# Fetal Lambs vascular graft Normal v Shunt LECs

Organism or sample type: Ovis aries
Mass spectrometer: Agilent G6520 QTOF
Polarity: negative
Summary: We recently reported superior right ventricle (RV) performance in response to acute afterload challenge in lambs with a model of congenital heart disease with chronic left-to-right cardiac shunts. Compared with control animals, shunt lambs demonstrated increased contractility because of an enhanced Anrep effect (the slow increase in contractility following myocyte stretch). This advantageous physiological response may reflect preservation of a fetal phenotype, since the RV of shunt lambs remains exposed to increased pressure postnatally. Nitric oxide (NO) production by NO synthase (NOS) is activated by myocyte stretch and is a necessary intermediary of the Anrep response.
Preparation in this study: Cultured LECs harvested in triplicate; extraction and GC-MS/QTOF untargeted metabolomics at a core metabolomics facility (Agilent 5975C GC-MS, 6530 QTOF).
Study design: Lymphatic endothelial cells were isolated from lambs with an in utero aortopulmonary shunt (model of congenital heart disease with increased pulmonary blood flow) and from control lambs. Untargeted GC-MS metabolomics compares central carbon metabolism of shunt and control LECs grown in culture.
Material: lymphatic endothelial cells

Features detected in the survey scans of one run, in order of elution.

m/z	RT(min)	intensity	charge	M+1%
472.819	15.45	2.5e3	-	-
189.067	15.45	1.7e3	-	-
488.782	15.47	2.1e3	-	-
522.806	15.47	1.6e3	-	-
201.113	15.47	1.6e3	-	-
249.015	15.48	3.6e3	-	-
448.790	15.48	3.4e3	-	-
357.099	15.48	2.2e3	-	-
129.020	15.48	2.2e3	-	-
145.052	15.48	1.7e3	-	-
131.034	15.50	4.1e3	-	-
242.965	15.50	2.6e3	-	-
538.784	15.50	1.7e3	-	-
300.989	15.53	1.7e3	-	-
300.932	15.55	2.1e3	-	-
262.943	15.55	1.5e3	-	-
260.938	15.57	5.5e3	-	-
194.971	15.57	2.4e3	-	-
157.123	15.57	2.3e3	-	-
350.919	15.57	1.8e3	-	-
196.073	15.57	1.7e3	-	-
73.030	15.58	3.9e3	-	-
366.894	15.58	3.1e3	-	-
422.867	15.58	2.1e3	-	-
236.862	15.58	2.1e3	-	-
236.983	15.58	1.6e3	-	-
206.912	15.60	2.8e3	-	-
179.002	15.60	2.7e3	-	-
71.014	15.60	2.2e3	-	-
222.890	15.60	1.9e3	-	-
244.963	15.62	5.3e3	1	9
276.919	15.62	2.7e3	-	-
414.818	15.62	1.7e3	-	-
300.049	15.63	2.7e3	-	-
464.765	15.65	1.5e3	-	-
342.826	15.67	4.0e3	-	-
382.819	15.67	2.7e3	-	-
154.916	15.67	1.9e3	-	-
182.969	15.67	1.9e3	-	-
156.982	15.67	1.8e3	-	-
136.985	15.67	1.7e3	-	-
132.936	15.67	1.6e3	-	-
166.996	15.68	2.9e3	-	-
263.034	15.68	2.4e3	-	-
672.017	15.68	2.1e3	-	-
252.902	15.68	1.8e3	-	-
494.046	15.68	1.6e3	-	-
666.010	15.70	5.1e3	1	27
650.035	15.70	4.7e3	1	26
687.993	15.70	3.3e3	1	24
703.966	15.70	1.8e3	-	-
202.071	15.70	1.5e3	-	-
282.038	15.72	5.3e3	-	-
563.067	15.72	3.1e3	1	21
587.028	15.72	1.7e3	-	-
1030.012	15.73	2.9e3	-	-
468.782	15.73	2.0e3	-	-
484.759	15.73	1.8e3	-	-
881.024	15.73	1.6e3	-	-
201.024	15.73	1.5e3	-	-
748.003	15.75	2.4e3	-	-
171.068	15.75	2.3e3	-	-
726.021	15.75	2.3e3	-	-
763.978	15.75	2.2e3	1	24
330.861	15.75	2.1e3	-	-
785.959	15.75	1.8e3	-	-
120.038	15.75	1.7e3	-	-
290.845	15.75	1.5e3	-	-
565.045	15.77	4.3e3	1	23
362.819	15.77	2.7e3	-	-
258.894	15.77	1.7e3	-	-
386.834	15.77	1.6e3	-	-
127.076	15.77	1.5e3	-	-
346.843	15.78	3.0e3	-	-
280.872	15.78	2.7e3	-	-
154.947	15.78	2.4e3	-	-
706.991	15.78	1.7e3	-	-
378.798	15.78	1.6e3	-	-
504.744	15.80	2.1e3	-	-
240.969	15.82	4.2e3	-	-
454.753	15.82	1.6e3	-	-
382.813	15.83	3.8e3	-	-
402.804	15.83	3.4e3	-	-
172.956	15.83	3.4e3	-	-
296.846	15.83	2.2e3	-	-
274.872	15.83	2.1e3	-	-
410.810	15.83	1.7e3	-	-
158.934	15.85	5.6e3	-	-
256.862	15.85	5.5e3	-	-
398.790	15.85	4.8e3	-	-
380.823	15.85	3.1e3	-	-
236.913	15.85	2.5e3	-	-
474.774	15.85	2.2e3	-	-
540.719	15.85	2.2e3	-	-
145.014	15.85	2.1e3	-	-
556.695	15.85	2.0e3	-	-
548.699	15.85	1.6e3	-	-
368.814	15.85	1.6e3	-	-
576.690	15.87	3.5e3	-	-
234.880	15.87	2.1e3	-	-
416.798	15.87	2.0e3	-	-
420.779	15.87	1.9e3	-	-
244.965	15.87	1.8e3	-	-
77.040	15.87	1.7e3	-	-
394.819	15.87	1.7e3	-	-
572.675	15.87	1.7e3	-	-
458.781	15.87	1.6e3	-	-
278.845	15.88	3.2e3	-	-
554.703	15.88	2.8e3	-	-
560.709	15.88	2.5e3	-	-
179.012	15.88	1.8e3	-	-
436.759	15.88	1.6e3	-	-
262.872	15.90	1.6e3	-	-
290.851	15.90	1.6e3	-	-
396.798	15.92	5.6e3	-	-
570.677	15.92	2.4e3	-	-
410.801	15.92	2.0e3	-	-
200.945	15.93	5.4e3	-	-
254.980	15.93	4.1e3	-	-
392.788	15.93	1.6e3	-	-
516.744	15.95	3.1e3	-	-
120.939	15.95	2.8e3	-	-
236.910	15.95	2.7e3	-	-
478.789	15.95	2.6e3	-	-
207.064	15.95	1.7e3	-	-
594.654	15.95	1.5e3	-	-
256.862	15.97	5.1e3	-	-
192.995	15.97	2.3e3	-	-
358.839	15.98	5.6e3	-	-
414.776	15.98	3.2e3	-	-
538.726	15.98	2.3e3	-	-
316.843	15.98	2.1e3	-	-
1040.036	15.98	1.5e3	-	-
376.809	16.00	2.4e3	-	-
332.823	16.00	2.2e3	-	-
178.967	16.00	1.5e3	-	-
270.843	16.00	1.5e3	-	-
614.709	16.03	2.7e3	-	-
425.080	16.03	2.1e3	-	-
238.891	16.05	6.0e3	-	-
766.594	16.05	1.8e3	-	-
690.625	16.05	1.5e3	-	-
450.728	16.08	3.9e3	-	-
652.665	16.08	2.4e3	-	-
456.806	16.10	5.5e3	-	-
532.718	16.10	3.6e3	-	-
636.691	16.10	1.6e3	-	-
244.964	16.12	1.5e3	-	-
156.928	16.12	1.5e3	-	-
630.685	16.13	3.9e3	-	-
207.007	16.13	3.8e3	-	-
730.639	16.13	1.7e3	-	-
494.761	16.15	5.3e3	-	-
376.812	16.15	2.5e3	-	-
458.798	16.15	1.6e3	-	-
594.712	16.17	2.2e3	-	-
534.718	16.17	1.6e3	-	-
172.958	16.18	2.3e3	-	-
648.655	16.18	1.9e3	-	-
496.760	16.18	1.8e3	-	-
712.667	16.20	2.1e3	-	-
592.723	16.22	5.9e3	-	-
474.776	16.22	4.2e3	-	-
632.681	16.23	1.7e3	-	-
452.728	16.23	1.6e3	-	-
576.747	16.23	1.6e3	-	-
412.777	16.25	5.5e3	-	-
668.641	16.25	2.7e3	-	-
192.997	16.25	2.4e3	-	-
594.722	16.25	2.3e3	-	-
338.856	16.25	2.0e3	-	-
848.592	16.27	2.2e3	-	-
548.692	16.28	3.0e3	-	-
512.734	16.28	2.8e3	-	-
902.527	16.28	1.5e3	-	-
254.875	16.30	5.9e3	-	-
766.603	16.30	2.5e3	-	-
886.550	16.30	1.8e3	-	-
730.648	16.32	1.9e3	-	-
646.659	16.35	4.2e3	-	-
746.621	16.35	2.9e3	-	-
392.787	16.35	2.3e3	-	-
744.624	16.37	5.4e3	-	-
192.993	16.37	2.5e3	-	-
662.634	16.37	2.1e3	-	-
626.673	16.38	4.0e3	-	-
866.570	16.38	2.0e3	-	-
120.039	16.38	1.5e3	-	-
526.710	16.40	4.6e3	-	-
610.696	16.40	4.1e3	-	-
728.648	16.40	4.0e3	-	-
294.818	16.40	3.0e3	-	-
270.840	16.40	2.7e3	-	-
430.741	16.40	2.0e3	-	-
684.615	16.40	2.0e3	-	-
136.914	16.42	5.1e3	-	-
157.123	16.42	2.2e3	-	-
882.545	16.42	2.2e3	-	-
984.522	16.42	2.0e3	-	-
466.702	16.42	2.0e3	-	-
474.705	16.45	3.9e3	-	-
141.024	16.45	3.7e3	-	-
158.937	16.45	2.0e3	-	-
278.823	16.45	1.9e3	-	-
594.615	16.45	1.8e3	-	-
240.956	16.48	3.9e3	-	-
238.878	16.48	3.6e3	-	-
766.444	16.48	2.3e3	-	-
425.020	16.48	2.0e3	-	-
984.292	16.48	1.8e3	-	-
200.941	16.50	3.1e3	-	-
283.240	16.50	3.0e3	-	-
548.597	16.50	2.8e3	-	-
414.730	16.50	2.0e3	-	-
522.957	16.50	1.8e3	-	-
1038.201	16.50	1.5e3	-	-
412.725	16.52	3.7e3	-	-
120.950	16.52	2.1e3	-	-
217.902	16.52	2.0e3	-	-
1002.259	16.52	1.9e3	-	-
310.765	16.52	1.5e3	-	-
967.778	16.55	2.7e3	-	-
1136.142	16.55	1.8e3	-	-
398.742	16.55	1.7e3	-	-
362.965	16.57	5.8e3	-	-
354.789	16.57	4.2e3	-	-
864.383	16.57	3.3e3	-	-
157.129	16.57	2.1e3	-	-
179.013	16.57	2.0e3	-	-
618.766	16.57	1.7e3	-	-
498.850	16.57	1.5e3	-	-
400.910	16.58	2.0e3	-	-
384.941	16.58	2.0e3	-	-
995.777	16.58	1.9e3	-	-
178.968	16.58	1.6e3	-	-
255.216	16.60	4.9e3	-	-
190.882	16.60	3.3e3	-	-
263.017	16.60	2.5e3	-	-
400.914	16.62	2.0e3	-	-
746.468	16.63	3.3e3	-	-
279.210	16.63	2.8e3	-	-
902.327	16.63	2.0e3	-	-
1022.235	16.63	1.5e3	-	-
176.922	16.65	2.7e3	-	-
272.812	16.65	2.6e3	-	-
1029.767	16.65	2.3e3	-	-
254.857	16.67	5.3e3	-	-
172.830	16.67	1.6e3	-	-
236.874	16.67	1.6e3	-	-
221.013	16.68	5.7e3	-	-
879.825	16.68	5.7e3	-	-
207.003	16.68	4.0e3	-	-
249.001	16.68	3.6e3	-	-
1136.141	16.68	2.1e3	-	-
157.127	16.68	1.9e3	-	-
156.932	16.68	1.6e3	-	-
259.004	16.68	1.5e3	-	-
281.226	16.70	4.3e3	-	-
370.758	16.70	3.9e3	-	-
662.505	16.70	2.9e3	-	-
628.556	16.70	1.5e3	-	-
444.654	16.70	1.5e3	-	-
270.820	16.72	3.6e3	-	-
466.629	16.72	2.1e3	-	-
310.762	16.72	1.8e3	-	-
474.708	16.73	3.6e3	-	-
762.438	16.73	3.4e3	-	-
392.736	16.73	2.9e3	-	-
1016.233	16.73	2.6e3	1	21
1000.261	16.73	2.4e3	-	-
983.767	16.73	2.1e3	-	-
1154.106	16.73	1.6e3	-	-
640.529	16.75	5.5e3	-	-
308.766	16.75	5.0e3	-	-
880.352	16.75	4.0e3	-	-
684.480	16.75	2.0e3	-	-
506.642	16.77	5.2e3	-	-
406.708	16.77	4.3e3	-	-
428.685	16.77	3.8e3	-	-
957.748	16.77	2.7e3	1	27
512.648	16.77	2.4e3	-	-
1138.138	16.77	1.8e3	-	-
956.755	16.77	1.8e3	-	-
918.296	16.77	1.6e3	-	-
778.408	16.77	1.6e3	-	-
234.994	16.78	4.0e3	-	-
642.526	16.78	3.1e3	-	-
898.320	16.78	2.3e3	1	24
528.619	16.78	2.2e3	-	-
782.415	16.78	2.2e3	-	-
1152.112	16.78	1.7e3	-	-
880.828	16.78	1.5e3	-	-
508.637	16.78	1.5e3	-	-
760.442	16.80	5.5e3	-	-
526.622	16.80	5.3e3	-	-
59.033	16.80	3.1e3	-	-
882.349	16.80	3.1e3	-	-
294.793	16.80	2.8e3	-	-
776.412	16.80	2.4e3	-	-
242.953	16.80	2.2e3	-	-
1032.205	16.80	1.9e3	1	22
430.680	16.80	1.8e3	-	-
156.994	16.80	1.5e3	-	-
136.922	16.82	5.5e3	-	-
896.321	16.82	2.9e3	-	-
564.568	16.82	2.2e3	-	-
664.503	16.82	1.8e3	-	-
408.706	16.82	1.6e3	-	-
244.951	16.82	1.5e3	-	-
268.840	16.82	1.5e3	-	-
248.956	16.83	3.0e3	-	-
370.761	16.85	3.5e3	-	-
542.591	16.85	2.2e3	-	-
798.387	16.85	1.6e3	-	-
120.050	16.87	1.6e3	-	-
192.993	16.88	2.4e3	-	-
168.836	16.88	1.6e3	-	-
192.996	16.93	2.0e3	-	-
196.919	16.93	1.9e3	-	-
179.010	16.95	2.0e3	-	-
730.689	16.95	1.5e3	-	-
112.937	16.97	3.5e3	-	-
738.675	16.97	2.1e3	-	-
428.775	16.97	1.5e3	-	-
844.632	16.97	1.5e3	-	-
662.685	16.98	2.3e3	-	-
242.966	16.98	2.1e3	-	-
274.833	16.98	2.1e3	-	-
468.806	16.98	2.0e3	-	-
858.632	16.98	1.8e3	-	-
724.687	16.98	1.6e3	-	-
416.806	16.98	1.6e3	-	-
504.764	17.00	5.0e3	-	-
118.951	17.00	3.8e3	-	-
700.714	17.00	3.2e3	-	-
490.785	17.00	3.1e3	-	-
610.736	17.00	2.4e3	-	-
640.700	17.00	2.3e3	-	-
274.837	17.00	1.9e3	-	-
844.642	17.00	1.7e3	-	-
782.647	17.00	1.5e3	-	-
470.798	17.00	1.5e3	-	-
706.724	17.02	4.9e3	-	-
602.741	17.02	4.6e3	-	-
722.699	17.02	4.5e3	-	-
252.848	17.02	3.2e3	-	-
412.848	17.02	3.1e3	-	-
350.825	17.02	3.0e3	-	-
804.696	17.02	2.9e3	-	-
690.747	17.02	2.7e3	-	-
842.655	17.02	2.5e3	-	-
626.716	17.02	2.1e3	-	-
472.159	17.02	1.7e3	-	-
836.643	17.02	1.5e3	-	-
566.779	17.02	1.5e3	-	-
506.761	17.02	1.5e3	-	-
684.740	17.03	5.8e3	-	-
134.924	17.03	4.1e3	-	-
744.684	17.03	3.8e3	-	-
728.701	17.03	3.2e3	-	-
372.816	17.03	3.2e3	-	-
630.729	17.03	3.0e3	-	-
820.674	17.03	2.8e3	-	-
760.659	17.03	2.5e3	-	-
708.706	17.03	2.3e3	-	-
572.766	17.03	2.3e3	-	-
626.712	17.03	2.2e3	-	-
532.835	17.03	2.2e3	-	-
434.861	17.05	5.8e3	-	-
428.851	17.05	4.9e3	-	-
452.816	17.05	2.2e3	-	-
864.638	17.05	1.8e3	-	-
746.671	17.05	1.8e3	-	-
668.758	17.07	3.8e3	-	-
554.819	17.07	2.2e3	-	-
296.884	17.07	2.1e3	-	-
826.676	17.07	1.9e3	-	-
218.928	17.07	1.5e3	-	-
454.815	17.07	1.5e3	-	-
196.926	17.08	2.7e3	-	-
312.865	17.08	1.8e3	-	-
396.827	17.08	1.7e3	-	-
436.838	17.08	1.6e3	-	-
592.774	17.10	4.3e3	-	-
318.875	17.10	3.0e3	-	-
588.751	17.10	2.8e3	-	-
554.816	17.10	2.1e3	-	-
806.671	17.10	1.6e3	-	-
456.841	17.12	3.5e3	-	-
474.811	17.12	2.1e3	-	-
334.857	17.13	4.9e3	-	-
178.973	17.13	4.3e3	-	-
956.975	17.13	1.8e3	-	-
728.706	17.15	2.9e3	-	-
370.824	17.15	2.4e3	-	-
614.750	17.15	1.8e3	-	-
256.890	17.17	2.3e3	-	-
358.865	17.17	1.5e3	-	-
394.806	17.17	1.5e3	-	-
272.865	17.18	1.8e3	-	-
